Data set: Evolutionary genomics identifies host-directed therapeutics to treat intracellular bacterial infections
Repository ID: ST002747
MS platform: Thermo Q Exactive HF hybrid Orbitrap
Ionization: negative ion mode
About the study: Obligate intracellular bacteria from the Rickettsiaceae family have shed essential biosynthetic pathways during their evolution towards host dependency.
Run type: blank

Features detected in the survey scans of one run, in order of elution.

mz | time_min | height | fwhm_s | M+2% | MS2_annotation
858.408 | 7.15 | 3.4e5 | 3 | - |
702.382 | 7.16 | 1.2e6 | 4 | - |
226.054 | 7.16 | 4.3e5 | 112 | - |
519.407 | 7.16 | 3.7e5 | 7 | - |
236.105 | 7.16 | 3.3e5 | 6 | - |
505.375 | 7.17 | 3.5e6 | 7 | - |
565.439 | 7.17 | 2.1e6 | 4 | 31 |
394.263 | 7.17 | 1.5e6 | 6 | - |
472.240 | 7.17 | 1.0e6 | 4 | - |
301.790 | 7.17 | 7.4e5 | 5 | - |
358.151 | 7.17 | 5.0e5 | 8 | - |
822.615 | 7.17 | 4.4e5 | 5 | - |
841.412 | 7.17 | 4.3e5 | 4 | - |
529.252 | 7.17 | 4.2e5 | 3 | - |
854.431 | 7.17 | 4.1e5 | 4 | - |
232.924 | 7.17 | 3.4e5 | 6 | - |
623.574 | 7.18 | 9.3e5 | 5 | - |
857.405 | 7.18 | 6.2e5 | 3 | - |
464.330 | 7.18 | 6.1e5 | 7 | - |
675.391 | 7.18 | 6.0e5 | 5 | - |
780.568 | 7.18 | 4.6e5 | 5 | - |
633.344 | 7.18 | 4.3e5 | 5 | - |
344.135 | 7.18 | 4.2e5 | 2 | - |
419.320 | 7.18 | 3.6e5 | 8 | - |
294.179 | 7.18 | 3.4e5 | 8 | - |
606.559 | 7.18 | 3.4e5 | 4 | - |
700.414 | 7.18 | 3.3e5 | 5 | - |
445.260 | 7.18 | 3.1e5 | 4 | - |
529.463 | 7.18 | 1.3e8 | 5 | 8 |
491.359 | 7.18 | 1.6e6 | 7 | - |
779.393 | 7.18 | 1.3e6 | 4 | - |
776.418 | 7.18 | 1.1e6 | 4 | - |
759.404 | 7.18 | 3.3e5 | 4 | - |
762.403 | 7.19 | 8.2e5 | 4 | - |
595.542 | 7.19 | 4.0e5 | 6 | - |
423.421 | 7.20 | 1.1e7 | 4 | 5 |
301.794 | 7.20 | 4.9e5 | 6 | - |
505.424 | 7.20 | 3.3e5 | 6 | - |
866.340 | 7.35 | 4.3e5 | 7 | - |
311.169 | 7.35 | 1.7e6 | 6 | - | C17H27O3S-
265.148 | 7.35 | 1.4e6 | 7 | - |
326.188 | 7.35 | 3.3e5 | 6 | - |
740.642 | 7.35 | 3.2e5 | 3 | - |
391.289 | 7.36 | 1.9e7 | 5 | - |
527.447 | 7.36 | 4.1e6 | 3 | - | C35H59O3-
309.174 | 7.36 | 6.0e5 | 6 | - |
532.472 | 7.36 | 3.8e5 | 3 | - |
473.400 | 7.37 | 1.9e6 | 5 | 9 |
749.362 | 7.37 | 1.7e6 | 4 | - |
506.377 | 7.37 | 1.2e6 | 7 | - |
419.320 | 7.37 | 6.6e5 | 4 | - |
297.153 | 7.37 | 6.1e5 | 5 | - |
819.640 | 7.37 | 5.2e5 | 5 | - |
679.552 | 7.37 | 5.0e5 | 5 | - |
673.482 | 7.37 | 4.0e5 | 3 | - |
665.536 | 7.37 | 3.4e5 | 5 | - |
529.463 | 7.38 | 2.6e7 | 5 | 8 |
766.378 | 7.38 | 1.6e7 | 4 | 11 |
377.273 | 7.38 | 7.1e6 | 5 | 2 |
752.362 | 7.38 | 6.1e6 | 4 | 11 |
283.264 | 7.38 | 5.9e6 | 5 | - |
367.244 | 7.38 | 1.4e6 | 6 | 36 |
705.553 | 7.38 | 1.1e6 | 4 | 19 |
339.200 | 7.38 | 1.1e6 | 6 | - |
449.312 | 7.38 | 8.9e5 | 7 | - |
301.788 | 7.38 | 7.2e5 | 3 | - |
395.389 | 7.38 | 4.5e5 | 4 | - |
777.593 | 7.38 | 3.5e5 | 5 | - |
769.352 | 7.38 | 3.3e7 | 5 | 10 |
742.333 | 7.38 | 5.6e6 | 5 | 39 |
854.430 | 7.38 | 8.2e5 | 4 | - |
331.267 | 7.38 | 7.3e5 | 4 | - |
367.358 | 7.38 | 5.5e5 | 5 | - |
492.362 | 7.38 | 5.0e5 | 7 | - |
433.335 | 7.38 | 4.5e5 | 7 | - |
232.924 | 7.38 | 4.1e5 | 5 | - |
615.539 | 7.38 | 3.8e5 | 4 | - |
312.172 | 7.38 | 3.6e5 | 5 | - |
269.248 | 7.38 | 3.5e5 | 4 | - |
381.374 | 7.38 | 3.2e5 | 4 | - |
325.184 | 7.39 | 1.7e6 | 6 | - |
840.415 | 7.39 | 5.4e5 | 3 | - |
393.295 | 7.39 | 5.2e5 | 4 | - |
393.285 | 7.39 | 4.3e5 | 5 | - |
469.266 | 7.39 | 3.6e5 | 4 | - |
353.200 | 7.39 | 3.6e5 | 5 | - |
389.291 | 7.40 | 3.8e5 | 236 | - |
857.405 | 7.40 | 1.0e6 | 4 | - |
516.408 | 7.40 | 4.8e5 | 5 | - |
694.395 | 7.40 | 4.1e5 | 4 | - |
855.434 | 7.40 | 3.7e5 | 3 | - |
779.393 | 7.43 | 9.9e5 | 4 | - |
527.447 | 7.49 | 1.3e7 | 5 | - | C35H59O3-
841.410 | 7.49 | 3.7e5 | 5 | - |
720.372 | 7.52 | 2.4e7 | 5 | - |
784.371 | 7.52 | 4.2e5 | 5 | - |
722.376 | 7.54 | 2.0e6 | 5 | 4 |
783.368 | 7.54 | 9.2e5 | 5 | - |
829.374 | 7.60 | 6.4e5 | 5 | 15 |
654.580 | 7.62 | 2.2e6 | 5 | - |
